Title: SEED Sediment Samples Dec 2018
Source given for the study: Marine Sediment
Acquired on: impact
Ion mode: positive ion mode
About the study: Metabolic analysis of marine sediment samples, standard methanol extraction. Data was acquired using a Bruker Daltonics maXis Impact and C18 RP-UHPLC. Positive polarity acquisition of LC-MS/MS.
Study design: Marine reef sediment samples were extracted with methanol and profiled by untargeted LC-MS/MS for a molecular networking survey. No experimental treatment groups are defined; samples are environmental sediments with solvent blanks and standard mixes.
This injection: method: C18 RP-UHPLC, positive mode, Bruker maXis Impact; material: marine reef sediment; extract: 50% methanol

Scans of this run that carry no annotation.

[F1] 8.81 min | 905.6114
- top (50-100%): 905.6124
- low (0-4%): 158.9622; 200.9525; 216.9217; 226.9498; 362.9233; 430.9025; 882.2085

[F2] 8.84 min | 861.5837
- top (50-100%): 861.5856
- low (0-4%): 158.9644; 200.9500; 216.9214; 226.9497; 320.8593; 388.8510; 524.8233; 592.8039; 794.1496; 837.8625; 838.5051; 859.5598

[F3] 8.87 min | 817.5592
- top (50-100%): 817.5618
- low (0-4%): 158.9655; 200.9460; 216.9208; 216.9411; 226.9504; 307.2587; 329.2345; 352.9146; 793.4887; 793.8279; 794.1585; 794.4918; 798.8238; 815.5584

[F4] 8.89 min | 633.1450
- top (50-100%): 633.1461
- mid (4-15%): 226.9479
- low (0-4%): 158.9633; 223.0609; 252.8711; 285.0087; 294.8622; 329.2365; 356.0694; 357.0666; 429.3232; 631.4691

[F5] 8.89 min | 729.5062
- top (50-100%): 729.5070
- low (0-4%): 200.9491; 226.9478; 329.2399

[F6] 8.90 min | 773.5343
- top (50-100%): 773.5328
- high (15-50%): 226.9496
- mid (4-15%): 158.9626; 174.9509; 200.9513; 362.9207
- low (0-4%): 242.9377; 310.9244; 439.2260; 446.8008; 754.1336

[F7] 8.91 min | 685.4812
- top (50-100%): 685.4813
- low (0-4%): 90.9749; 135.1194; 216.9197; 218.9170; 226.8807; 226.9475

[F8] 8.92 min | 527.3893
- top (50-100%): 527.3876
- mid (4-15%): 184.8884; 200.9498; 252.8737; 320.8584; 524.3508; 525.2872; 525.3656

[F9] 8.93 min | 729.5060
- top (50-100%): 158.9627; 200.9508; 320.8596; 729.5030
- high (15-50%): 226.9518; 253.8730; 307.2599; 388.8437; 686.4393; 710.0985; 727.4765; 727.9155

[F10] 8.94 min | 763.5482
- top (50-100%): 763.5470
- mid (4-15%): 226.9489
- low (0-4%): 90.9770; 158.9648; 200.9524; 216.9210; 217.9235; 218.9171; 284.9069; 336.9209; 354.8930; 362.9232; 420.8821; 422.8785; 437.1923; 488.8790; 730.4730; 731.4824; 739.4525; 739.7941; 740.1284; 761.0345

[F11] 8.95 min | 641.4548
- top (50-100%): 641.4545
- mid (4-15%): 200.9515; 283.2636; 311.2968; 320.7959; 638.5967
- low (0-4%): 184.8844; 252.8763; 320.8654

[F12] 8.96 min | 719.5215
- top (50-100%): 719.5225
- low (0-4%): 174.9501; 200.9505; 226.9496; 242.9377; 252.8739; 310.9264; 320.8628

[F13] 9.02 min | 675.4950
- top (50-100%): 675.4945
- high (15-50%): 200.9495
- mid (4-15%): 336.9240
- low (0-4%): 64.9789; 158.9607; 216.9170; 226.9515; 268.9386; 404.9023; 672.4320

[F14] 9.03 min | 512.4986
- top (50-100%): 256.2606; 283.2601; 512.4985
- high (15-50%): 284.2639; 510.3397
- mid (4-15%): 88.0742; 184.8875; 242.8472; 257.2646; 274.2722; 311.2889; 510.8428
- low (0-4%): 90.9743; 102.0894; 128.9517; 255.2265; 258.2713; 312.2987; 509.8298; 510.2564

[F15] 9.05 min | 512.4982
- top (50-100%): 256.2606; 283.2600; 512.4972
- high (15-50%): 257.2653; 284.2632
- mid (4-15%): 274.2707; 510.3367
- low (0-4%): 88.0748; 102.0877; 184.8846; 228.2279; 230.2482; 246.2418; 311.2915; 510.8384

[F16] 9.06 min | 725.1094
- top (50-100%): 725.1107
- high (15-50%): 226.9496
- mid (4-15%): 158.9613; 200.9494; 307.2597; 320.8599; 320.9669; 453.3065; 625.7049; 626.0371; 681.0766; 722.4419; 722.9574

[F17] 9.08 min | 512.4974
- top (50-100%): 256.2605; 283.2604; 512.4973
- high (15-50%): 257.2642; 284.2623
- mid (4-15%): 102.0895; 228.2286; 274.2700; 311.2908
- low (0-4%): 88.0755; 184.8852; 230.2452; 242.8456; 252.8706; 255.2207; 258.2654; 283.2226; 285.2645; 312.2971

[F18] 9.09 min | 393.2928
- top (50-100%): 149.0213
- mid (4-15%): 150.0255
- low (0-4%): 393.2943

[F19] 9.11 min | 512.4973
- top (50-100%): 256.2610; 283.2602; 512.4976
- high (15-50%): 274.2715; 284.2634
- mid (4-15%): 184.8887; 228.2282; 257.2618; 311.2884
- low (0-4%): 102.0915; 158.9620; 229.2376; 242.8415; 246.2390; 258.2640

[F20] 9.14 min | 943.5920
- top (50-100%): 943.5912
- high (15-50%): 226.9478
- mid (4-15%): 158.9645; 200.9504; 336.9220; 472.8966; 877.5542
- low (0-4%): 90.9756; 216.9196; 218.9112; 307.2574; 352.8984; 794.4734; 794.9595; 795.4644; 878.0637; 878.5924; 879.0382

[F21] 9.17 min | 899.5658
- top (50-100%): 899.5686
- high (15-50%): 158.9619; 226.9476
- mid (4-15%): 90.9759; 200.9490; 216.9331; 352.8902; 420.8832; 488.8839; 750.4437; 750.9523; 833.5180; 834.0183
- low (0-4%): 362.9215; 368.8790; 422.8813; 556.8548; 559.5139; 582.8855; 624.8481; 751.4427; 834.5151

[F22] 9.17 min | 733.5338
- top (50-100%): 733.5363
- high (15-50%): 200.9496; 730.4713
- mid (4-15%): 158.9620; 216.9223; 226.9451; 730.9711; 731.4839
- low (0-4%): 326.8972; 336.9171; 393.2875; 412.7856; 731.4234

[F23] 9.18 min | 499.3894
- top (50-100%): 499.3894
- mid (4-15%): 90.9758; 158.9601; 184.8867; 226.9469
- low (0-4%): 182.8892; 185.8861; 226.8720; 252.8755

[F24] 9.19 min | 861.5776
- top (50-100%): 861.5758
- mid (4-15%): 158.9606; 200.9498; 226.9473
- low (0-4%): 216.9193; 320.8573; 336.9301; 362.9180; 388.8445; 394.8823; 456.8316; 833.5360; 858.0462

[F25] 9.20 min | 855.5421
- top (50-100%): 855.5372
- high (15-50%): 158.9610; 226.9491; 310.9215; 378.9096; 446.8972
- mid (4-15%): 90.9781; 174.9520; 200.9505; 216.9157; 242.9394; 320.8576; 336.9215; 378.8129; 514.7988; 514.8807; 582.7755; 582.8688; 789.5135; 818.5296; 819.0269; 853.8422

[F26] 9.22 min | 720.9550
- top (50-100%): 720.9539
- high (15-50%): 226.9471; 310.9263; 378.9090; 718.7667; 719.1042; 719.4373
- mid (4-15%): 158.9619; 174.9493; 184.8876; 200.9505; 242.9360; 252.8702; 310.8297; 311.9289; 320.8575

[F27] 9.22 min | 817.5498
- top (50-100%): 817.5531
- mid (4-15%): 226.9472
- low (0-4%): 158.9605; 174.9522; 200.9492; 216.9214; 310.9274; 344.8585; 352.9062; 378.9147; 410.8463; 420.8943; 478.8478; 748.4585; 748.7769

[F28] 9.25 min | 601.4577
- top (50-100%): 200.9487; 601.4576
- high (15-50%): 190.9212; 598.8970
- mid (4-15%): 80.9457; 90.9760; 128.9512; 158.9619; 192.9170; 226.9485; 284.8082; 336.9273; 598.3978

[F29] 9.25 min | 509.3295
- top (50-100%): 256.2616; 283.2572
- high (15-50%): 184.8865; 228.2288; 274.2737; 509.3296
- mid (4-15%): 257.2639

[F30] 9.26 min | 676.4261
- top (50-100%): 676.4260
- high (15-50%): 200.9492
- mid (4-15%): 226.9480; 227.1967; 336.9243; 674.7527
- low (0-4%): 64.9776; 128.9504; 158.9625; 184.8858; 200.9207; 216.9169; 228.1969; 268.9338; 326.9054; 404.9130; 576.3383; 642.4240; 656.0782; 656.7486
